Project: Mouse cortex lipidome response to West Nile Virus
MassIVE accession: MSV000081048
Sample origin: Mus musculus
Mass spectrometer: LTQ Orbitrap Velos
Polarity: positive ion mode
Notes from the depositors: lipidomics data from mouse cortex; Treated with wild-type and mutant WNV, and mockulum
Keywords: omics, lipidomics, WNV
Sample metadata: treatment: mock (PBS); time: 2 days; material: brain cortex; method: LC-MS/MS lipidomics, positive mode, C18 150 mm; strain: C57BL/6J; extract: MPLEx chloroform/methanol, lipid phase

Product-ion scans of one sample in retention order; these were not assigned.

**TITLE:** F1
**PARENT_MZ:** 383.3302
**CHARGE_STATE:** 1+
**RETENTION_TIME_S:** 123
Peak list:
* 147.1156|96
* 177.1666|139
* 239.1622|104
* 247.2498|181
* 265.0007|107
* 271.2750|168
* 283.1971|96
* 297.1764|103
* 299.0853|105
* 309.2520|240
* 325.0186|102
* 327.3837|121
* 338.1346|300
* 338.9017|519
* 339.8321|166
* 346.9343|182
* 365.1346|999
* 366.0785|139

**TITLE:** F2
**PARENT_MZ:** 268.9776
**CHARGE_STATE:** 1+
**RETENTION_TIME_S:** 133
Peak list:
* 84.0986|41
* 111.1237|46
* 137.1433|36
* 149.1240|44
* 151.0309|40
* 153.0674|40
* 155.1560|84
* 184.9986|51
* 199.1825|42
* 209.2643|38
* 223.1689|146
* 223.9983|61
* 225.7583|34
* 227.2762|58
* 233.2293|244
* 234.0073|47
* 251.2125|999
* 252.2996|162

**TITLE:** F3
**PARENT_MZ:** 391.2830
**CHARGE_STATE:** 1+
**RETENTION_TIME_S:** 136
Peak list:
* 71.1008|84
* 113.0722|300
* 148.9337|999
* 166.9469|200
* 261.0977|234
* 279.0804|941
* 373.2897|22

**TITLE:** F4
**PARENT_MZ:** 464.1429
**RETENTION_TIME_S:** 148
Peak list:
* 94.8835|257
* 111.9574|209
* 171.1376|999
* 181.7769|224
* 188.9967|283
* 223.1001|272
* 281.8546|206
* 342.2094|195
* 361.0213|493
* 414.0280|260
* 438.7220|223

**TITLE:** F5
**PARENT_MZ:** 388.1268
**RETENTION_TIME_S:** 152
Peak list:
* 163.0934|117
* 175.2057|57
* 241.2563|67
* 256.1427|66
* 271.0056|65
* 290.0807|82
* 302.8282|72
* 307.0476|106
* 325.3105|300
* 329.0150|65
* 342.9226|999
* 343.7559|137
* 346.1436|64
* 351.2736|72
* 357.1538|102
* 361.0891|67
* 369.9057|596
* 371.1102|329

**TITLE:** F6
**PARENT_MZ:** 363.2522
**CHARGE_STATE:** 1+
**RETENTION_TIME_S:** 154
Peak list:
* 99.1199|339
* 148.9339|228
* 247.0311|999
* 265.0691|225
* 273.9783|23
* 318.7780|78
* 327.2690|30
* 344.9089|168
* 345.7632|33

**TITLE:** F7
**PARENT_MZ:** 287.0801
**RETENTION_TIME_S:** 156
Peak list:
* 176.9928|999
* 178.1660|21
* 242.0121|61
* 242.9598|25
* 269.1592|118
* 270.1878|28

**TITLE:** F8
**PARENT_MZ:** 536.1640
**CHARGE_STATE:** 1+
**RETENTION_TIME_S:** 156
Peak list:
* 149.0444|584
* 167.0551|146
* 221.0836|121
* 223.0625|95
* 225.0423|39
* 239.0948|61
* 281.0502|725
* 299.0608|999
* 326.9649|52
* 341.0163|89
* 344.9752|228
* 355.0696|23
* 359.0266|147
* 415.0349|419

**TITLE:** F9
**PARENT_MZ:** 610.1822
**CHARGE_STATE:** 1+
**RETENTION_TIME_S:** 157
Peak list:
* 149.0444|177
* 167.0551|42
* 221.0833|302
* 239.0938|151
* 281.0497|144
* 285.0085|303
* 299.0605|210
* 344.9739|36
* 355.0685|999
* 400.9821|139
* 415.0345|91
* 418.9911|88
* 425.3256|21

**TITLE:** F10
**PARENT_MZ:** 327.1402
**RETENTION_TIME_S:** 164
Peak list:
* 73.0720|21
* 133.0542|31
* 137.0377|22
* 175.0194|178
* 207.2414|21
* 239.0571|24
* 241.9706|29
* 250.9179|999
* 267.1430|22
* 268.9748|609
* 271.1936|23
* 281.3425|20
* 282.2410|32
* 283.1231|24
* 309.1739|223
* 310.1612|43

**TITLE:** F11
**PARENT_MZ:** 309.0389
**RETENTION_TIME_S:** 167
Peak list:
* 117.0255|190
* 147.0388|63
* 165.9873|370
* 180.8784|59
* 191.1339|124
* 193.1992|195
* 224.1450|71
* 227.9780|122
* 233.2658|307
* 243.2519|61
* 253.0406|121
* 263.2770|90
* 263.9571|99
* 264.9854|82
* 273.2766|76
* 277.2675|138
* 291.1273|999
* 292.0308|196

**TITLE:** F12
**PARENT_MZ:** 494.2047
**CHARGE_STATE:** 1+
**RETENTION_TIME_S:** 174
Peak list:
* 145.1759|36
* 323.2943|37
* 338.3892|142
* 353.2858|26
* 363.1985|42
* 364.3149|36
* 369.2498|26
* 371.2263|30
* 385.1950|28
* 395.4874|33
* 413.2544|27
* 431.2356|45
* 449.1974|999
* 450.1849|61
* 462.1601|86
* 476.2133|150
* 477.2417|103
* 485.9476|100
